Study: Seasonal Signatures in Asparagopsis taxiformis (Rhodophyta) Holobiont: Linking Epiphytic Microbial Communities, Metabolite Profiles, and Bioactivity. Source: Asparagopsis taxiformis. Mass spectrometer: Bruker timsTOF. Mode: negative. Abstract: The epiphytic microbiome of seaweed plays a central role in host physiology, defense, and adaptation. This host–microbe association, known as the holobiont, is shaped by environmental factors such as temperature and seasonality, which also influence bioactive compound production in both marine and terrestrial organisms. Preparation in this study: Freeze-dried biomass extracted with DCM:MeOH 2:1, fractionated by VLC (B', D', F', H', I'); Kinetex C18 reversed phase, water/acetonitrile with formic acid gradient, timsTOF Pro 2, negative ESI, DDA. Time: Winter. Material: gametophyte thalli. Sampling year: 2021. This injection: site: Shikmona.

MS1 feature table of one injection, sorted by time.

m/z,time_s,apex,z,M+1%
345.0164,678,1.8e3,-,-
703.3009,678,1.4e3,-,-
420.1879,680,1.4e3,-,-
560.2788,680,1.4e3,-,-
575.4328,680,1.3e3,-,-
491.3744,685,2.2e3,-,-
328.2863,688,1.8e3,-,-
695.4282,689,2.1e3,-,-
734.3100,689,1.2e3,-,-
376.8564,692,2.0e3,-,-
790.5317,692,1.5e3,-,-
814.5774,694,1.7e3,-,-
176.8846,694,1.6e3,-,-
332.2880,694,1.2e3,-,-
440.8143,695,1.9e3,-,-
150.8869,695,1.9e3,-,-
380.8479,696,1.7e3,-,-
442.8103,696,1.7e3,-,-
152.8838,698,1.5e3,-,-
303.0367,699,1.4e3,-,-
404.8456,699,1.3e3,-,-
324.8725,701,2.1e3,-,-
682.3337,701,1.8e3,-,-
268.9293,701,1.7e3,-,-
120.9229,701,1.3e3,-,-
280.8680,702,2.2e3,-,-
302.8711,702,1.6e3,-,-
500.7790,704,2.2e3,-,-
340.8328,704,1.9e3,-,-
420.8074,705,2.2e3,-,-
179.9446,705,1.7e3,-,-
217.8542,705,1.6e3,-,-
180.8421,705,1.5e3,-,-
181.9404,705,1.3e3,-,-
358.8444,706,1.6e3,-,-
294.8310,706,1.5e3,-,-
100.9265,708,1.5e3,-,-
199.8976,708,1.4e3,-,-
134.9732,710,2.1e3,-,-
864.5780,710,1.5e3,-,-
304.8579,711,1.6e3,-,-
119.9471,712,1.6e3,-,-
302.8339,714,1.4e3,-,-
408.7985,715,1.5e3,-,-
248.8956,717,2.0e3,-,-
188.9055,717,1.3e3,-,-
475.1794,718,2.0e3,-,-
458.8270,719,2.2e3,-,-
116.9725,719,2.0e3,-,-
473.1794,719,1.6e3,-,-
288.8885,719,1.5e3,-,-
342.8262,719,1.4e3,-,-
508.0557,719,1.1e3,-,-
340.7991,720,1.8e3,-,-
158.8931,721,1.4e3,-,-
394.8521,721,1.3e3,-,-
159.8938,722,2.2e3,-,-
164.8956,722,1.4e3,-,-
293.1761,722,1.2e3,-,-
100.9260,724,1.1e3,-,-
434.8547,727,2.0e3,-,-
156.8948,727,1.9e3,-,-
339.0030,727,1.6e3,-,-
161.8941,727,1.5e3,-,-
245.8755,729,1.3e3,-,-
498.8195,729,1.2e3,-,-
368.8842,729,1.2e3,-,-
246.9427,731,1.8e3,-,-
428.8608,731,1.3e3,-,-
384.8768,733,1.6e3,-,-
668.7316,733,1.2e3,-,-
540.8200,734,1.6e3,-,-
482.8716,734,1.6e3,-,-
408.8556,734,1.2e3,-,-
824.7251,735,2.3e3,-,-
270.9429,735,1.9e3,-,-
522.8069,735,1.6e3,-,-
403.8228,735,1.4e3,-,-
718.7612,736,2.2e3,-,-
562.7682,736,1.8e3,-,-
166.9576,736,1.6e3,-,-
474.8483,736,1.5e3,-,-
184.9682,736,1.4e3,-,-
395.8507,737,1.8e3,-,-
562.7992,737,1.6e3,-,-
423.8187,737,1.5e3,-,-
368.8491,738,1.8e3,-,-
244.9062,740,2.1e3,-,-
416.8996,741,2.1e3,-,-
564.7912,741,1.2e3,-,-
370.8731,742,2.1e3,-,-
204.9710,742,1.7e3,-,-
220.9144,742,1.6e3,-,-
428.8371,742,1.4e3,-,-
328.8875,743,1.2e3,-,-
304.9012,745,1.4e3,-,-
476.8373,748,1.4e3,-,-
436.8440,753,1.9e3,-,-
158.9431,757,1.5e3,-,-
255.2334,757,1.3e3,-,-
198.9369,757,1.2e3,-,-
134.9730,759,1.4e3,-,-
718.3155,759,1.2e3,-,-
330.8805,760,1.6e3,-,-
154.9476,769,1.2e3,-,-
255.2333,772,1.5e3,-,-
350.8647,774,1.6e3,-,-
328.8800,774,1.5e3,-,-
273.8837,780,1.5e3,-,-
224.9161,782,2.0e3,-,-
204.9712,785,1.3e3,-,-
134.8943,787,1.3e3,-,-
201.0258,790,1.2e3,-,-
370.8734,801,1.3e3,-,-
270.9428,808,1.6e3,-,-
420.1881,811,1.7e3,-,-
376.9069,813,1.3e3,-,-
184.9682,813,1.2e3,-,-
416.8423,815,1.8e3,-,-
204.9713,815,1.5e3,-,-
434.8464,816,2.1e3,-,-
506.8321,818,2.1e3,-,-
166.9576,821,1.5e3,-,-
407.0163,822,2.3e3,-,-
512.9808,822,1.8e3,-,-
341.0444,822,1.5e3,-,-
321.0812,824,1.9e3,-,-
245.8750,828,1.4e3,-,-
718.3138,828,1.3e3,-,-
237.0985,829,1.6e3,-,-
204.9708,829,1.1e3,-,-
456.8039,830,1.8e3,-,-
392.8551,830,1.5e3,-,-
161.1003,831,1.9e3,-,-
260.8493,831,1.7e3,-,-
261.0256,832,1.9e3,-,-
288.8876,832,1.6e3,-,-
244.9061,833,2.3e3,-,-
340.8023,833,1.5e3,-,-
184.9682,833,1.2e3,-,-
352.8627,836,2.1e3,-,-
278.8289,837,1.5e3,-,-
286.8909,839,2.0e3,-,-
300.8106,841,1.8e3,-,-
305.2158,843,2.3e3,-,-
180.9263,845,1.6e3,-,-
359.2617,847,1.4e3,-,-
156.9548,848,1.4e3,-,-
115.9206,848,1.2e3,-,-
100.9264,852,1.3e3,-,-
507.1907,855,1.2e3,-,-
158.9394,857,1.8e3,-,-
327.1797,858,1.7e3,-,-
365.2187,858,1.5e3,-,-
469.2376,858,1.4e3,-,-
421.1490,859,1.5e3,-,-
864.5762,859,1.3e3,-,-
343.2679,860,2.0e3,-,-
339.2366,860,1.4e3,-,-
383.1746,860,1.4e3,-,-
719.3180,861,1.2e3,-,-
430.2155,861,1.1e3,-,-
443.1417,862,2.0e3,-,-
449.2945,864,1.9e3,-,-
130.9442,865,2.0e3,-,-
512.3612,866,1.7e3,-,-
176.8844,866,1.4e3,-,-
156.9550,867,1.9e3,-,-
681.5491,868,1.1e3,-,-
688.5811,869,2.2e3,-,-
198.8965,869,2.0e3,-,-
617.4820,869,1.8e3,-,-
682.3322,869,1.1e3,-,-
240.0789,870,1.8e3,-,-
423.0269,870,1.3e3,-,-
135.8949,871,2.3e3,-,-
345.2834,871,1.3e3,-,-
520.3926,872,1.7e3,-,-
489.2691,872,1.3e3,-,-
365.2187,873,1.1e3,-,-
587.3397,874,1.8e3,-,-
158.9393,875,1.3e3,-,-
261.0597,879,1.6e3,-,-
238.9124,880,1.8e3,-,-
299.0444,880,1.5e3,-,-
680.3178,880,1.4e3,-,-
200.8919,881,1.5e3,-,-
516.2885,881,1.5e3,-,-
119.9469,889,1.5e3,-,-
